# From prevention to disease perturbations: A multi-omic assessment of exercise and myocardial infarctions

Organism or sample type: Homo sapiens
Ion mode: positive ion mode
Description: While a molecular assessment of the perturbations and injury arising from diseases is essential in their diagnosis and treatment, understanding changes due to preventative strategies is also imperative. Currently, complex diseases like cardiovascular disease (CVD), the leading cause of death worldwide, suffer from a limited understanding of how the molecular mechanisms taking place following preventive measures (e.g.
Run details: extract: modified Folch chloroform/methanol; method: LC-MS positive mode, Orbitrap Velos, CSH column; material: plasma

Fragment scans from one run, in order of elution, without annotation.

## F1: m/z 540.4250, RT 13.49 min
540.4330, Intensität 25
297.1632, Intensität 10
270.2969, Intensität 100

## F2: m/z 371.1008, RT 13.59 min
355.0698, Intensität 98
339.0385, Intensität 5
299.0617, Intensität 5
285.0094, Intensität 96
281.0510, Intensität 14
268.9780, Intensität 4
266.9988, Intensität 100
149.0448, Intensität 6

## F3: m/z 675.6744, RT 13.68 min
186.0776, Intensität 12
185.0769, Intensität 28
184.0732, Intensität 100
124.9993, Intensität 3

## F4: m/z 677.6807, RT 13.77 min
659.4753, Intensität 3
340.2979, Intensität 49
339.3035, Intensität 100
338.3522, Intensität 58
323.3318, Intensität 2
322.2867, Intensität 4
321.2913, Intensität 3
184.0780, Intensität 12

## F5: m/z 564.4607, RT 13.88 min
546.4211, Intensität 14
508.4171, Intensität 22
270.2880, Intensität 100
265.1386, Intensität 8
221.1172, Intensität 2

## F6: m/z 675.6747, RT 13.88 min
186.0775, Intensität 14
185.0767, Intensität 30
184.0732, Intensität 100
124.9996, Intensität 3

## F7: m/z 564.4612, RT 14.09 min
546.4319, Intensität 22
536.4416, Intensität 4
509.0679, Intensität 2
508.3591, Intensität 100
507.4386, Intensität 12
288.2432, Intensität 2
270.8941, Intensität 4
270.2505, Intensität 95
265.1213, Intensität 7
237.2259, Intensität 3

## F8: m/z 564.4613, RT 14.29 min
547.3627, Intensität 28
546.5638, Intensität 38
545.8413, Intensität 7
536.4183, Intensität 5
520.9365, Intensität 2
520.0151, Intensität 2
509.2286, Intensität 11
508.3748, Intensität 74
506.8423, Intensität 2
505.9375, Intensität 4
504.6108, Intensität 2
503.7309, Intensität 2
478.9810, Intensität 3
382.2495, Intensität 4
321.1158, Intensität 2
316.3430, Intensität 2
288.2962, Intensität 3
271.1920, Intensität 8
270.2708, Intensität 100
265.1038, Intensität 12
240.1864, Intensität 2
237.1781, Intensität 5
221.1713, Intensität 2

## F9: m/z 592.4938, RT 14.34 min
575.4012, Intensität 3
574.4618, Intensität 36
321.1972, Intensität 18
299.2736, Intensität 4
298.3423, Intensität 100

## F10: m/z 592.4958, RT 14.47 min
592.4922, Intensität 100
574.4828, Intensität 3
382.2586, Intensität 1
321.2059, Intensität 6
298.3103, Intensität 18
184.0734, Intensität 3
104.1068, Intensität 13

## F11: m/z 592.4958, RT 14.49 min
592.4938, Intensität 100
575.4631, Intensität 4
574.4777, Intensität 21
382.2323, Intensität 2
321.1681, Intensität 12
298.2813, Intensität 47
265.1385, Intensität 1

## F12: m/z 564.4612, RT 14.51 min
564.4687, Intensität 58
547.3874, Intensität 11
546.5121, Intensität 21
545.7013, Intensität 3
508.4178, Intensität 21
321.2059, Intensität 2
271.2634, Intensität 2
270.2361, Intensität 100
265.1393, Intensität 11
221.0876, Intensität 3
